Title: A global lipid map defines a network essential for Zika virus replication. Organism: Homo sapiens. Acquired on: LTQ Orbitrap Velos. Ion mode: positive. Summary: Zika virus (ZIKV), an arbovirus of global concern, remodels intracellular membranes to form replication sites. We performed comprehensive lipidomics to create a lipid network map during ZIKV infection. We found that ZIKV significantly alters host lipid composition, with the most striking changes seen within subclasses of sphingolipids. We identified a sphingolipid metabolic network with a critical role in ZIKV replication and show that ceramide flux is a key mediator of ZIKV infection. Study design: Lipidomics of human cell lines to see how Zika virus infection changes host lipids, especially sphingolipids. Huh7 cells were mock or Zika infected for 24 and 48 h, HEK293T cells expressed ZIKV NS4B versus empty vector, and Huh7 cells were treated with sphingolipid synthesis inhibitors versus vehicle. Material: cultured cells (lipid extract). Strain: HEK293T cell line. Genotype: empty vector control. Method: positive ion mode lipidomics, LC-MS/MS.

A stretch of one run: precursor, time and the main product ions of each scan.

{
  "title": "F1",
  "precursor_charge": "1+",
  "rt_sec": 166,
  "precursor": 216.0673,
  "data": [[85.0239, 67], [111.0746, 43], [127.9876, 100], [132.1280, 11], [133.9733, 6], [154.0686, 18], [157.0726, 4], [198.1337, 23], [199.1771, 6]]
}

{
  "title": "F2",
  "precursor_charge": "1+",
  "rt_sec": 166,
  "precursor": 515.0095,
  "data": [[104.9925, 32], [186.9961, 100], [268.9996, 48]]
}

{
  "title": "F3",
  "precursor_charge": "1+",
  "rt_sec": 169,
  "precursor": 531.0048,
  "data": [[104.9925, 10], [144.9854, 22], [186.9962, 24], [226.9888, 100], [241.0047, 7], [268.9996, 25]]
}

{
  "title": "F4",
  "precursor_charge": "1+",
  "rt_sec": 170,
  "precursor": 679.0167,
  "data": [[104.9925, 10], [186.9961, 47], [268.9995, 100]]
}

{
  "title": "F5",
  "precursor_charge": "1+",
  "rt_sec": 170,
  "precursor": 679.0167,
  "data": [[432.9923, 5], [513.0984, 2], [514.2765, 10], [515.0005, 100], [515.8032, 2], [596.9259, 22], [661.4764, 7], [662.5521, 3]]
}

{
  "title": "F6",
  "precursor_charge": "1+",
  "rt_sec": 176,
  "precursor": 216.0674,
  "data": [[84.9966, 66], [111.1159, 46], [128.0255, 100], [129.9505, 6], [134.0810, 15], [141.0258, 27], [150.1008, 5], [154.1066, 16], [170.1191, 5], [174.0247, 10], [179.1827, 17], [183.9587, 31], [198.2345, 75], [199.1972, 7]]
}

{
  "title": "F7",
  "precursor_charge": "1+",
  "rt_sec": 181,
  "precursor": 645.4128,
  "data": [[383.8620, 37], [483.3658, 95], [498.2203, 69], [503.3412, 56], [505.4653, 21], [529.2727, 74], [558.8367, 73], [562.9103, 61], [564.3328, 16], [578.7620, 15], [583.4369, 71], [584.7350, 21], [585.3397, 24], [586.2790, 23], [587.1132, 38], [588.2568, 17], [617.7791, 21], [623.2156, 21], [626.8345, 17], [627.6389, 45], [628.5562, 100], [632.2060, 22]]
}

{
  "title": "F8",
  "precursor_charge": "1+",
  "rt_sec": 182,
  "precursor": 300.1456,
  "data": [[186.1816, 11], [199.1382, 3], [203.1773, 5], [207.0268, 13], [215.0468, 4], [216.2510, 4], [238.2659, 6], [240.2365, 12], [241.0106, 12], [255.2651, 9], [272.2647, 4], [280.1782, 3], [282.2031, 83], [283.2721, 100]]
}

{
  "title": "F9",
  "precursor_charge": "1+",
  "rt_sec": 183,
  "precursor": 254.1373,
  "data": [[96.9406, 7], [134.0349, 14], [135.0222, 16], [141.0885, 17], [148.0335, 8], [152.1295, 11], [153.1823, 24], [154.1847, 23], [156.9377, 9], [166.1295, 27], [177.0002, 9], [184.2249, 4], [185.1715, 7], [195.2518, 31], [196.1916, 19], [197.0398, 7], [201.1476, 6], [209.0388, 11], [209.8484, 8], [218.0815, 16], [222.1606, 100], [225.1902, 21]]
}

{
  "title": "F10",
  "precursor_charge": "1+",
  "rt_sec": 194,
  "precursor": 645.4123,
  "data": [[229.8351, 15], [287.3016, 24], [367.3346, 14], [399.4805, 19], [457.7864, 32], [520.4084, 81], [526.7460, 16], [529.4980, 23], [530.3906, 17], [560.2767, 20], [563.1920, 30], [584.5898, 24], [585.5839, 13], [587.2330, 88], [588.3104, 17], [601.9666, 22], [609.1761, 19], [613.8134, 14], [622.1816, 25], [627.2679, 74], [628.3308, 100], [632.6906, 22]]
}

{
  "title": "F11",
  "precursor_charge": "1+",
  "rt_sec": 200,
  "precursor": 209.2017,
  "data": [[127.1416, 4], [134.9745, 2], [139.1697, 15], [148.9706, 100], [149.8754, 4], [151.1577, 10], [159.1742, 3], [167.0762, 51], [167.9413, 7], [173.1615, 4], [179.1115, 3], [190.0462, 2], [191.0556, 82], [191.9204, 5]]
}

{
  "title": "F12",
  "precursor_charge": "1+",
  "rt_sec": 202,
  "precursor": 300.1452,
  "data": [[98.0281, 4], [105.0575, 3], [106.0897, 4], [184.1147, 3], [194.0494, 9], [200.1284, 5], [210.0178, 8], [212.1403, 4], [213.1743, 6], [225.1143, 5], [230.2354, 3], [238.2079, 10], [239.2284, 4], [240.1575, 9], [241.0545, 10], [242.2355, 14], [254.2820, 10], [255.1728, 4], [281.2021, 3], [282.3303, 100], [283.2511, 50], [283.9286, 4]]
}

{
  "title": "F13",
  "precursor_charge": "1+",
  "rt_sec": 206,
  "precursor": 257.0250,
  "data": [[98.9753, 2], [142.1595, 2], [167.9940, 2], [172.9561, 7], [175.0905, 5], [194.0100, 100], [195.0132, 57], [230.0143, 5]]
}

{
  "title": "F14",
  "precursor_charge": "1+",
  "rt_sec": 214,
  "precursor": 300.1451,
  "data": [[106.0434, 9], [164.0573, 20], [184.0133, 6], [194.0724, 65], [195.1688, 8], [212.1784, 6], [226.2269, 11], [240.2780, 21], [243.0744, 5], [244.2023, 5], [254.2597, 6], [255.0346, 9], [256.2266, 5], [258.1025, 11], [258.9436, 4], [264.2794, 4], [268.3368, 12], [272.3135, 11], [273.1976, 7], [281.2751, 7], [282.2487, 100], [283.3354, 42]]
}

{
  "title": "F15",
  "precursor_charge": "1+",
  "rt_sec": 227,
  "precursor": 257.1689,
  "data": [[88.0952, 12], [93.0737, 22], [99.0490, 12], [123.0883, 6], [134.8708, 9], [145.0386, 8], [155.0219, 18], [158.1056, 16], [170.1127, 79], [175.0460, 74], [183.2153, 15], [197.0353, 15], [201.1290, 15], [211.1161, 9], [213.1292, 9], [214.9770, 13], [216.0054, 8], [225.1819, 7], [229.2389, 24], [230.0791, 21], [238.2961, 10], [239.1672, 100]]
}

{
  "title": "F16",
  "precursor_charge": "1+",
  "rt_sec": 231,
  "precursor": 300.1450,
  "data": [[111.0816, 3], [145.1091, 5], [168.0070, 5], [171.1603, 4], [178.0843, 3], [187.2121, 4], [212.2339, 9], [225.0984, 3], [230.1404, 13], [234.0211, 6], [240.2343, 11], [241.9256, 24], [243.1247, 5], [244.0303, 3], [254.2817, 4], [256.1897, 6], [258.1111, 11], [259.1511, 8], [264.1297, 14], [268.2700, 11], [282.2285, 100], [283.2003, 63]]
}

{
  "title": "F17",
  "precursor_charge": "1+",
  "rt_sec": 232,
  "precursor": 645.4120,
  "data": [[329.3662, 9], [357.3535, 10], [394.1911, 21], [424.0386, 17], [491.4487, 8], [508.7287, 37], [560.5483, 8], [581.1005, 46], [584.7507, 9], [585.4614, 13], [586.4694, 23], [587.2456, 27], [593.8644, 18], [608.2090, 8], [609.1736, 10], [610.2100, 9], [620.0744, 16], [627.3095, 75], [628.5149, 100], [629.7182, 10], [633.8042, 32], [636.4133, 12]]
}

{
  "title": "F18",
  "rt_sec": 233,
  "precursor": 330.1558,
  "data": [[72.0998, 4], [73.0837, 8], [179.9245, 4], [186.0684, 38], [210.2182, 4], [238.2168, 19], [238.8804, 4], [253.0228, 6], [254.1425, 6], [255.1998, 7], [256.2455, 11], [267.2894, 5], [270.2894, 27], [270.9884, 5], [272.1513, 8], [273.0019, 5], [273.8680, 4], [288.9223, 17], [294.2679, 13], [298.2151, 5], [312.1794, 100], [313.2535, 27]]
}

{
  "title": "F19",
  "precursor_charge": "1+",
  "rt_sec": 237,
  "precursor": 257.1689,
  "data": [[81.0018, 5], [100.1085, 4], [127.1090, 7], [141.1775, 13], [142.1543, 15], [147.0557, 5], [157.8905, 7], [165.1111, 11], [170.1757, 49], [175.1984, 10], [183.0358, 9], [192.9788, 9], [198.9810, 6], [213.1393, 13], [214.1226, 8], [215.2610, 30], [225.0750, 5], [226.1106, 5], [227.0953, 3], [229.2173, 22], [239.2701, 100], [240.1609, 27]]
}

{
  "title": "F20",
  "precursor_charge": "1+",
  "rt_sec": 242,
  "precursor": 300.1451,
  "data": [[74.0956, 2], [81.0385, 4], [167.9541, 6], [169.1298, 4], [178.0716, 2], [196.2203, 4], [199.1176, 3], [200.0320, 3], [213.1605, 5], [226.0632, 3], [238.2927, 3], [240.0991, 5], [240.9440, 4], [243.0644, 7], [245.9516, 4], [254.1512, 4], [255.2800, 4], [264.2710, 12], [264.9675, 3], [282.2718, 100], [283.2349, 29]]
}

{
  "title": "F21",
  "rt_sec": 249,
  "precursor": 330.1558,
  "data": [[116.0880, 20], [145.0518, 16], [186.1320, 90], [187.0489, 16], [197.1277, 38], [225.2445, 11], [242.0935, 13], [244.9844, 30], [248.0110, 12], [254.2956, 26], [255.1426, 17], [257.7382, 52], [260.1910, 14], [268.3222, 31], [270.1626, 46], [270.8369, 13], [274.2149, 27], [284.3537, 17], [286.3106, 22], [294.3640, 33], [312.1892, 100], [313.1499, 65]]
}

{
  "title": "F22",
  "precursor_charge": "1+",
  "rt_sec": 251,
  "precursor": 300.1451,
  "data": [[139.9660, 5], [181.1592, 2], [187.1355, 2], [213.2093, 6], [216.9696, 6], [217.9915, 6], [225.2711, 2], [240.2845, 7], [242.1591, 2], [253.1730, 4], [254.2386, 12], [255.1153, 5], [256.0680, 3], [263.8164, 6], [265.0930, 3], [272.1586, 5], [282.2619, 100], [283.2365, 30], [292.0832, 4]]
}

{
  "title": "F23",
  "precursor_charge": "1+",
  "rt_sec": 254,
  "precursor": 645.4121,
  "data": [[451.5178, 11], [460.4706, 6], [471.9139, 24], [515.3849, 5], [517.1172, 6], [518.4096, 5], [529.1685, 13], [530.1590, 5], [561.3115, 6], [563.0196, 13], [584.5509, 13], [585.2298, 7], [587.2131, 21], [588.2050, 5], [607.0787, 8], [609.4134, 13], [610.3843, 10], [615.5701, 5], [625.0352, 10], [627.4196, 41], [628.4867, 100], [636.4898, 6]]
}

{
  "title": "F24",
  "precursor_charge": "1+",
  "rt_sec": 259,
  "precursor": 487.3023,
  "data": [[300.3546, 16], [335.2970, 13], [357.2391, 28], [358.9393, 16], [361.3328, 17], [367.1243, 16], [371.2377, 68], [372.1076, 17], [385.3299, 16], [387.3415, 18], [401.4223, 20], [405.3328, 14], [426.0163, 17], [427.0921, 46], [427.9774, 19], [429.2343, 65], [441.3752, 26], [442.4116, 53], [443.2796, 15], [443.9787, 17], [451.0577, 27], [469.3093, 100]]
}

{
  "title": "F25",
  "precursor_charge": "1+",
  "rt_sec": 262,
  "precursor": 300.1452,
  "data": [[112.0047, 3], [129.0342, 2], [131.0257, 2], [140.1376, 16], [176.1169, 3], [211.8865, 3], [216.9546, 13], [217.9588, 8], [238.1993, 6], [240.2982, 5], [255.2061, 3], [257.3111, 2], [264.2238, 10], [273.1693, 2], [281.2870, 2], [282.3426, 100], [283.2486, 31], [291.7764, 4]]
}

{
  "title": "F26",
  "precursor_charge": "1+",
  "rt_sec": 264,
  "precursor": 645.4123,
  "data": [[351.2051, 8], [357.1349, 7], [397.3237, 8], [459.0573, 11], [502.8358, 7], [517.2311, 8], [525.3028, 16], [568.1505, 12], [583.7140, 15], [585.0934, 26], [586.0798, 17], [587.2084, 41], [588.0497, 14], [601.0088, 11], [607.9318, 7], [609.2783, 9], [610.5020, 8], [619.0681, 7], [625.0715, 11], [627.2353, 40], [628.4930, 100], [635.6965, 8]]
}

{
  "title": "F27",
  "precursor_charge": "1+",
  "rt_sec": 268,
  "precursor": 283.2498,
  "data": [[89.0656, 48], [95.1079, 16], [116.0255, 68], [131.0248, 22], [133.1425, 81], [134.8799, 16], [141.8988, 17], [171.1357, 42], [176.9894, 94], [191.0481, 20], [210.2004, 26], [218.1679, 22], [222.9295, 100], [237.1593, 33], [239.2387, 23], [242.9826, 16], [247.3076, 78], [248.1919, 28], [249.0923, 36], [251.3169, 16], [260.2631, 20], [266.2818, 83]]
}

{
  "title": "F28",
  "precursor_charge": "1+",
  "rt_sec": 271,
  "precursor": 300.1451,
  "data": [[128.0966, 3], [140.0885, 25], [144.0645, 2], [149.0176, 2], [170.1948, 4], [215.0333, 4], [217.0760, 7], [218.0233, 6], [230.7842, 3], [240.2951, 12], [242.1642, 11], [254.2593, 9], [256.2761, 5], [263.8450, 36], [264.9123, 6], [268.2860, 11], [268.8936, 3], [273.2004, 5], [282.2629, 100], [283.2565, 14], [291.8510, 3], [295.2782, 2]]
}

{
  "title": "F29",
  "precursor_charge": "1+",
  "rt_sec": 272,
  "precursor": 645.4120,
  "data": [[311.0616, 8], [315.1914, 8], [457.3031, 20], [515.2939, 10], [540.1215, 7], [547.3646, 20], [558.9681, 11], [561.1305, 10], [562.9050, 10], [585.2592, 42], [586.4400, 18], [587.2855, 31], [588.4070, 8], [600.6238, 8], [601.9830, 30], [608.8157, 12], [610.2966, 15], [615.8750, 43], [620.2972, 17], [627.4197, 59], [628.6035, 100], [631.4255, 21]]
}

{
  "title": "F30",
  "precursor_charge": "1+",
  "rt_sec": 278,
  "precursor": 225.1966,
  "data": [[83.0322, 11], [99.1071, 6], [100.0106, 88], [101.0755, 3], [102.1289, 9], [113.0120, 3], [123.0929, 5], [124.1517, 10], [127.0423, 5], [135.1791, 4], [137.0400, 15], [143.1154, 6], [147.1793, 6], [149.0855, 5], [165.0338, 7], [169.1078, 15], [185.1065, 3], [193.1900, 13], [197.1028, 7], [198.1793, 5], [207.2549, 100], [208.0382, 14]]
}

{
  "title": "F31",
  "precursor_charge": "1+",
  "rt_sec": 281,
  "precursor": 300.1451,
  "data": [[91.0260, 3], [116.1064, 2], [130.0202, 6], [139.0854, 6], [140.1339, 9], [171.1472, 5], [184.1281, 4], [197.1049, 3], [213.1625, 3], [226.0563, 10], [241.1364, 14], [242.0184, 9], [254.2857, 52], [258.1281, 14], [259.0125, 4], [262.2474, 4], [263.9765, 41], [265.0131, 5], [267.0085, 4], [272.2789, 4], [282.2676, 100], [283.2719, 43]]
}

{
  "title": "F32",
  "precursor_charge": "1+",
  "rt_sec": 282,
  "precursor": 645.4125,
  "data": [[177.1618, 6], [353.2430, 7], [414.2238, 12], [460.3937, 6], [506.3522, 7], [516.5646, 8], [528.2854, 6], [561.0314, 8], [562.8411, 9], [568.8853, 19], [583.8880, 8], [585.0195, 14], [585.8697, 17], [587.2881, 14], [588.2474, 22], [601.4927, 8], [602.2892, 9], [607.2456, 8], [609.3752, 7], [613.6593, 9], [627.4340, 38], [628.4662, 100]]
}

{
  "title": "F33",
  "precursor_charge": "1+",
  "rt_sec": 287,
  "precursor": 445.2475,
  "data": [[145.1045, 15], [149.0459, 17], [204.9396, 14], [209.8352, 9], [251.0689, 9], [275.0770, 8], [300.1449, 31], [341.0195, 24], [342.8913, 9], [359.0301, 15], [385.1777, 20], [445.2444, 100]]
}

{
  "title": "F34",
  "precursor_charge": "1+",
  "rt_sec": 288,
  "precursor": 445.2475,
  "data": [[213.1796, 2], [275.3390, 3], [306.9027, 4], [315.2790, 6], [323.1344, 6], [331.2822, 3], [333.1849, 5], [341.0889, 8], [358.3194, 4], [360.3208, 3], [385.2390, 16], [387.3215, 13], [388.2480, 5], [389.9500, 2], [400.9237, 9], [401.9791, 5], [408.0629, 3], [409.1973, 3], [427.2740, 22], [429.0563, 100], [429.6648, 4], [437.0830, 5]]
}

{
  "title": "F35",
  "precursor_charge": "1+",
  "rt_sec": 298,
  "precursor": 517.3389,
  "data": [[214.1335, 8], [289.2121, 15], [301.2090, 14], [304.1062, 9], [332.3244, 9], [400.9632, 17], [412.2497, 17], [429.3493, 11], [432.2315, 13], [442.3041, 8], [449.3584, 21], [457.4051, 100], [458.4165, 60], [459.2365, 38], [460.2049, 9], [473.1954, 24], [473.9626, 13], [481.1806, 22], [485.3889, 10], [499.4229, 64], [500.3974, 43], [508.8795, 12]]
}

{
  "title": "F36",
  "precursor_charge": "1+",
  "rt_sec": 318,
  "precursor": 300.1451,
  "data": [[81.0115, 3], [100.0142, 6], [106.0387, 4], [140.1320, 4], [158.1616, 4], [186.2364, 2], [187.2009, 3], [198.1518, 2], [199.1218, 4], [200.1597, 2], [214.9986, 4], [240.0327, 4], [255.2905, 10], [258.1816, 11], [259.0569, 9], [264.2110, 6], [268.3118, 14], [272.2805, 3], [273.2580, 13], [282.2419, 100], [283.2280, 35]]
}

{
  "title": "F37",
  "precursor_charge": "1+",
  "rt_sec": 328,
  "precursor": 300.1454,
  "data": [[188.0867, 5], [201.1618, 4], [218.0155, 4], [229.8816, 3], [240.1564, 12], [245.2794, 4], [252.1189, 4], [254.2243, 4], [255.2638, 3], [256.8461, 11], [258.1200, 3], [258.9615, 3], [264.2386, 4], [264.9780, 3], [268.2635, 8], [271.1555, 4], [272.0356, 8], [280.8838, 11], [282.2562, 100], [283.2527, 31], [284.1297, 5]]
}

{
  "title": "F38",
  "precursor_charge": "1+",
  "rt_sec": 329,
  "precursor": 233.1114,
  "data": [[69.0791, 3], [97.1167, 3], [109.0232, 3], [111.0339, 3], [125.0234, 2], [135.0654, 5], [149.1047, 2], [151.0761, 100], [151.8445, 4], [173.0803, 21], [177.1098, 2], [190.9644, 8], [214.0371, 4], [215.1823, 43], [216.1578, 3]]
}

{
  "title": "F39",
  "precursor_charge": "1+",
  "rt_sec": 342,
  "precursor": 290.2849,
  "data": [[122.1121, 15], [140.0161, 14], [158.0688, 16], [169.0381, 7], [176.9209, 14], [194.1208, 8], [200.1701, 6], [202.0711, 49], [220.1735, 8], [227.0920, 8], [232.1063, 8], [232.8172, 14], [244.1511, 22], [246.7740, 24], [248.1335, 22], [248.9013, 14], [254.1677, 7], [262.2093, 54], [268.0363, 11], [272.1809, 68], [273.2788, 100], [275.1185, 9]]
}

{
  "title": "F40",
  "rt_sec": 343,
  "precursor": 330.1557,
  "data": [[73.0929, 15], [75.0712, 10], [88.0945, 15], [163.2093, 16], [186.1580, 73], [202.1223, 12], [217.0599, 16], [218.1585, 9], [229.2652, 16], [252.0129, 9], [258.0943, 19], [268.1673, 21], [272.3029, 15], [273.1162, 15], [284.3186, 31], [285.2645, 10], [292.0365, 14], [294.1523, 13], [295.1839, 9], [298.2862, 36], [312.2168, 100], [313.3143, 59]]
}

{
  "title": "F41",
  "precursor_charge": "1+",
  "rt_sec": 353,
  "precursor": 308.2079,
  "data": [[102.0510, 14], [129.0732, 46], [143.0932, 3], [144.1808, 4], [171.1124, 62], [176.0748, 100], [176.9411, 3], [218.1194, 74], [290.2306, 10]]
}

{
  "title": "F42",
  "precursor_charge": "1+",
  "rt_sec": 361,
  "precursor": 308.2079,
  "data": [[73.0896, 3], [102.0701, 12], [129.0122, 43], [144.1577, 4], [159.0782, 2], [171.1234, 57], [176.0827, 100], [218.1646, 71], [290.2549, 8]]
}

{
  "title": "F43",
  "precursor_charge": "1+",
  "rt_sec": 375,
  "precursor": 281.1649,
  "data": [[148.9729, 8], [149.9806, 11], [151.0013, 11], [205.0124, 26], [206.0485, 46], [207.0216, 100], [245.2856, 2], [263.2338, 9]]
}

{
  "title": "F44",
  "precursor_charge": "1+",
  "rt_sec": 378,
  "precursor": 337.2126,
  "data": [[147.0831, 2], [149.1342, 3], [179.1320, 11], [195.2489, 4], [233.1420, 3], [241.2750, 3], [247.2599, 5], [249.2441, 6], [251.1065, 7], [263.3054, 4], [277.1756, 19], [279.1371, 5], [291.1755, 2], [292.1892, 5], [296.0166, 3], [301.2964, 9], [305.3433, 3], [309.2876, 3], [319.2741, 100], [320.1526, 11]]
}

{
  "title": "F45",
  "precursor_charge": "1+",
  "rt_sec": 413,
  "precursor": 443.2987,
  "data": [[186.1043, 7], [239.2398, 6], [269.2175, 6], [271.3208, 8], [307.1337, 6], [315.3488, 8], [316.3038, 27], [317.2169, 33], [355.2458, 6], [356.3687, 35], [357.0622, 8], [385.2678, 100], [386.3397, 19], [397.2552, 22], [398.4363, 58], [407.1222, 6], [408.3656, 9], [415.3567, 12], [424.7725, 12], [425.4235, 63], [426.2800, 23], [435.4306, 6]]
}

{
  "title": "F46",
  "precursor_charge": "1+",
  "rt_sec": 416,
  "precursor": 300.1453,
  "data": [[300.0449, 1], [300.1455, 100], [300.2181, 1], [300.2456, 1], [300.2898, 11], [300.3268, 1]]
}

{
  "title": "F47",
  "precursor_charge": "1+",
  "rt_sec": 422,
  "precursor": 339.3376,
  "data": [[84.0518, 100], [108.0658, 3], [114.0480, 24], [123.0522, 3], [128.0916, 2], [135.1635, 2], [142.9021, 2], [240.2635, 3], [247.2779, 3], [255.3118, 6], [265.3039, 13], [266.2672, 16], [270.2695, 3], [279.2556, 5], [283.3354, 3], [293.1946, 6], [297.0897, 4], [303.3617, 5], [304.2965, 7], [307.0737, 5], [321.3091, 81], [322.3558, 14]]
}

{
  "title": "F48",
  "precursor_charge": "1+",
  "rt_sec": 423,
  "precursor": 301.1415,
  "data": [[245.0800, 1], [301.1429, 100]]
}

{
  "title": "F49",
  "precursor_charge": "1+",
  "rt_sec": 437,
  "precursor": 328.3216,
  "data": [[185.0718, 4], [198.2132, 6], [216.1379, 3], [217.1046, 3], [221.1522, 3], [228.2232, 43], [254.2292, 5], [258.1897, 5], [264.2822, 4], [266.2108, 6], [266.9920, 3], [268.1161, 8], [271.2446, 4], [272.2307, 7], [284.2785, 8], [286.2239, 15], [292.2006, 5], [293.1777, 5], [296.2958, 8], [300.2664, 12], [310.2768, 100], [311.1911, 36]]
}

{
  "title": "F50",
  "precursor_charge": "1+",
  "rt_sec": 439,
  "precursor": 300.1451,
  "data": [[133.0650, 1], [300.1455, 100]]
}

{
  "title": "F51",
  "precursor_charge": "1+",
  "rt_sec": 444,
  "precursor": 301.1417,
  "data": [[245.0807, 1], [301.1431, 100]]
}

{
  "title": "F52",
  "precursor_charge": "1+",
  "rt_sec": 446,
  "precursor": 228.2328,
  "data": [[60.0880, 3], [97.1339, 7], [133.0967, 7], [134.1683, 3], [139.8593, 5], [154.0598, 5], [158.1772, 7], [166.1677, 26], [172.1611, 10], [182.0688, 10], [186.1894, 11], [186.8915, 36], [192.0533, 8], [193.1788, 41], [193.8750, 10], [200.1979, 12], [205.2446, 8], [210.2060, 85], [211.2222, 100]]
}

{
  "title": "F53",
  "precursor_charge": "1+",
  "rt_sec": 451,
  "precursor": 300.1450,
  "data": [[299.3153, 1], [300.0615, 1], [300.0868, 1], [300.1458, 100], [300.2198, 1], [300.2444, 1], [300.2900, 10]]
}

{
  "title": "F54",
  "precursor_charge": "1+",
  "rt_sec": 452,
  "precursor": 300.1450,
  "data": [[93.0807, 5], [123.1392, 4], [169.8517, 10], [192.1296, 5], [218.1829, 6], [220.1780, 4], [224.2145, 10], [225.2104, 4], [240.2218, 9], [240.9358, 7], [241.7535, 7], [244.2513, 10], [254.0273, 9], [256.3028, 8], [258.7711, 8], [261.9299, 4], [264.2988, 5], [273.2544, 6], [281.3107, 4], [282.2606, 100], [283.3046, 27], [290.2455, 4]]
}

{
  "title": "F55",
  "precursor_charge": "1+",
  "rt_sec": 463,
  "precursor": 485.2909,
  "data": [[105.0303, 3], [111.0589, 2], [123.0486, 3], [133.0685, 100], [138.9823, 4], [147.0256, 12], [151.0632, 5], [153.0729, 4], [165.0691, 3], [169.0527, 16], [187.0732, 7], [243.1577, 4], [279.1490, 5], [285.2042, 3], [303.1938, 4], [315.1483, 4], [333.1978, 16], [335.2276, 9], [351.1824, 36], [359.2237, 3], [467.3307, 4]]
}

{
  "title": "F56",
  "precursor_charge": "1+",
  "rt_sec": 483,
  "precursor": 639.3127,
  "data": [[337.0244, 3], [338.0276, 3], [339.0287, 2], [393.0882, 5], [394.0913, 8], [395.0926, 7], [470.1225, 2], [471.1232, 3], [526.1844, 17], [527.1877, 34], [582.2484, 21], [583.2507, 100], [639.3156, 12]]
}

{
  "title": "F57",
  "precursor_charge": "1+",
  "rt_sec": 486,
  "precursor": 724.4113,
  "data": [[328.2608, 6], [354.8468, 5], [387.2626, 6], [460.4156, 5], [488.5478, 5], [502.3964, 5], [581.4916, 13], [607.1335, 9], [608.3801, 7], [626.6713, 14], [637.3733, 44], [638.4893, 19], [639.5957, 11], [648.0281, 8], [666.3144, 25], [667.1080, 5], [671.2380, 8], [678.4292, 7], [682.3239, 5], [688.4269, 27], [706.4584, 21], [707.5203, 100]]
}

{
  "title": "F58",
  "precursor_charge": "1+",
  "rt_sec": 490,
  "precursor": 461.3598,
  "data": [[83.1073, 21], [99.0542, 53], [141.0540, 79], [149.0578, 20], [155.0879, 45], [289.1466, 70], [294.3241, 15], [303.1942, 40], [307.2104, 39], [321.3041, 41], [343.2141, 18], [344.2850, 15], [345.2875, 15], [377.2935, 20], [401.2939, 66], [403.3353, 27], [425.2436, 95], [426.2600, 15], [436.3384, 17], [443.3792, 100], [444.4353, 62], [449.7846, 21]]
}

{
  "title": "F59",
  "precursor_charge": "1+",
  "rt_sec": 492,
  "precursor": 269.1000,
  "data": [[95.1170, 4], [97.0616, 2], [99.0578, 3], [109.0439, 5], [146.1925, 2], [178.1020, 4], [182.1832, 2], [195.0133, 5], [205.1832, 7], [213.1853, 2], [219.1646, 9], [223.1824, 3], [225.2486, 6], [227.1672, 13], [233.2692, 15], [240.1818, 5], [241.2625, 30], [242.1417, 11], [251.2077, 100], [252.8448, 5]]
}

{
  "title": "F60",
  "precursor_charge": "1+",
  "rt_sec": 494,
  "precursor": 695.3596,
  "data": [[307.3535, 25], [308.3846, 18], [318.1997, 6], [507.5087, 7], [529.1952, 6], [547.4845, 6], [577.3205, 6], [579.2369, 14], [597.7298, 11], [608.7656, 7], [618.5854, 8], [623.4935, 7], [634.2231, 26], [635.2745, 26], [636.4915, 9], [637.3509, 39], [651.1815, 8], [659.3813, 40], [660.5530, 10], [677.3745, 21], [678.5136, 100], [686.2966, 8]]
}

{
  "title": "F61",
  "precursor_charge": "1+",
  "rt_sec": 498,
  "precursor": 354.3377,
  "data": [[103.0341, 6], [173.1089, 7], [175.1063, 3], [219.9141, 7], [221.1241, 6], [222.2030, 2], [248.1548, 2], [267.0749, 5], [295.1996, 15], [297.1210, 6], [308.3673, 6], [309.2936, 6], [313.1346, 4], [319.3724, 8], [326.3115, 8], [336.4009, 100], [337.3567, 28]]
}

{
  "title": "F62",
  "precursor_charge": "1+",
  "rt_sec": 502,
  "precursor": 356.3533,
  "data": [[88.1169, 3], [106.0643, 2], [148.0095, 2], [156.0185, 2], [229.1959, 5], [230.2422, 10], [232.1833, 4], [256.0625, 2], [269.1867, 9], [285.9789, 3], [293.1786, 2], [296.1188, 11], [297.2432, 5], [300.0801, 6], [310.1891, 3], [311.3455, 2], [314.1153, 6], [319.1021, 3], [320.0438, 5], [324.3609, 8], [338.2801, 100], [339.3468, 27]]
}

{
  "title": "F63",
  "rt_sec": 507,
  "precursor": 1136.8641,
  "data": [[289.2671, 34], [291.3039, 15], [345.9016, 8], [347.2852, 32], [349.3701, 15], [407.3945, 11], [425.2806, 12], [463.2546, 13], [465.4723, 8], [581.5641, 9], [637.5480, 9], [713.7518, 13], [715.4985, 13], [753.6980, 8], [904.2961, 10], [1021.2446, 11], [1072.9679, 8], [1079.3075, 19], [1100.9880, 14], [1118.9124, 48], [1119.9004, 100], [1120.6968, 13]]
}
